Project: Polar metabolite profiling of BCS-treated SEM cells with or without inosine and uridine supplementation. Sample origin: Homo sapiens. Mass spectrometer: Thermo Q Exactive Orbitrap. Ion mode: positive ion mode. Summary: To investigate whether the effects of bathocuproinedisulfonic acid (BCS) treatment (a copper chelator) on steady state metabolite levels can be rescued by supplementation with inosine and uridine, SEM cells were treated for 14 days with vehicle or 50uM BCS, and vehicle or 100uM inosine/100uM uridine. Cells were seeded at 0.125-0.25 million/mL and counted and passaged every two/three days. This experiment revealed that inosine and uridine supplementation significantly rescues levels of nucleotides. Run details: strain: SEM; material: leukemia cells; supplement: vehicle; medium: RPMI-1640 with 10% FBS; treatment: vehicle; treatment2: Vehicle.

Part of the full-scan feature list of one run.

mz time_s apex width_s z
176.092 400 8.8e4 10 -
810.132 401 1.7e5 29 -
144.065 401 1.6e5 65 -
335.058 401 1.2e5 16 -
172.116 401 1.2e5 37 -
778.514 401 1.2e5 15 -
125.090 401 1.1e5 54 -
364.123 401 1.1e5 35 -
148.097 402 3.3e5 53 -
114.091 402 1.9e5 88 -
130.086 402 1.7e5 46 -
630.048 402 1.7e5 34 -
256.092 402 1.1e5 12 -
242.175 402 1.1e5 26 -
138.091 402 1.0e5 28 -
307.113 402 1.0e5 14 -
183.102 402 9.6e4 14 -
744.588 402 9.6e4 7 -
228.232 402 7.7e4 17 -
191.143 402 7.7e4 8 -
257.026 403 7.4e5 15 -
232.081 403 7.4e5 51 -
227.102 403 3.0e5 16 -
260.076 403 3.0e5 76 -
302.243 403 1.3e5 61 -
345.080 403 1.3e5 27 -
114.055 403 1.1e5 13 -
176.139 403 9.9e4 12 -
252.071 404 2.0e5 14 -
112.087 404 1.8e5 59 -
245.113 404 1.4e5 54 -
279.118 404 1.3e5 19 -
186.124 404 9.1e4 20 -
164.067 404 8.7e4 16 -
171.064 404 8.7e4 5 -
175.123 404 8.2e4 13 -
752.513 404 7.4e4 10 -
253.104 406 4.3e5 120 -
353.324 406 1.1e5 10 -
149.027 407 3.4e5 14 -
186.076 407 3.1e5 20 -
277.089 407 2.5e5 35 -
154.044 407 2.0e5 17 -
191.105 407 1.5e5 21 -
368.315 407 1.0e5 29 -
472.240 407 1.0e5 7 -
188.128 408 1.1e5 49 -
116.037 409 1.5e5 22 -
142.123 409 1.3e5 61 -
112.076 409 1.3e5 21 -
216.050 409 9.1e4 9 -
396.394 409 8.0e4 8 -
275.073 410 4.6e5 53 -
203.103 410 3.7e5 30 -
235.092 410 3.7e5 24 -
344.090 410 1.7e5 13 -
158.081 410 1.3e5 21 -
144.138 410 1.1e5 45 -
203.055 410 8.8e4 10 -
225.048 410 7.7e4 7 -
251.076 411 1.1e5 12 -
379.086 411 9.7e4 15 -
362.120 412 1.7e5 9 -
403.084 412 1.7e5 57 -
365.107 412 1.5e5 16 -
221.065 412 1.1e5 8 -
681.481 412 1.1e5 39 -
137.034 414 2.4e5 17 -
116.066 414 1.8e5 15 -
192.039 414 1.6e5 24 -
315.174 414 1.1e5 23 -
362.107 414 1.1e5 38 -
140.071 414 1.1e5 15 -
116.104 414 1.0e5 14 -
366.115 415 4.5e5 12 -
167.045 415 3.6e5 21 -
98.984 415 3.0e5 15 -
155.045 415 1.9e5 25 -
122.086 415 1.8e5 15 -
122.076 415 1.6e5 16 -
333.061 415 1.2e5 41 -
785.586 415 1.0e5 27 -
116.066 416 2.0e5 32 -
151.096 416 1.9e5 88 -
285.013 416 1.8e5 13 -
413.061 416 1.5e5 9 -
368.131 416 1.4e5 7 -
387.089 416 1.4e5 54 -
433.330 416 1.1e5 12 -
438.100 417 5.8e5 14 -
173.021 417 4.5e5 15 -
116.067 417 2.2e5 12 -
89.034 417 1.7e5 25 -
230.175 417 1.5e5 73 -
126.055 417 1.0e5 20 -
217.070 418 2.1e5 52 -
192.059 418 2.1e5 6 -
160.097 418 1.1e5 27 -
298.093 419 6.2e5 14 -
276.071 419 6.1e5 23 -
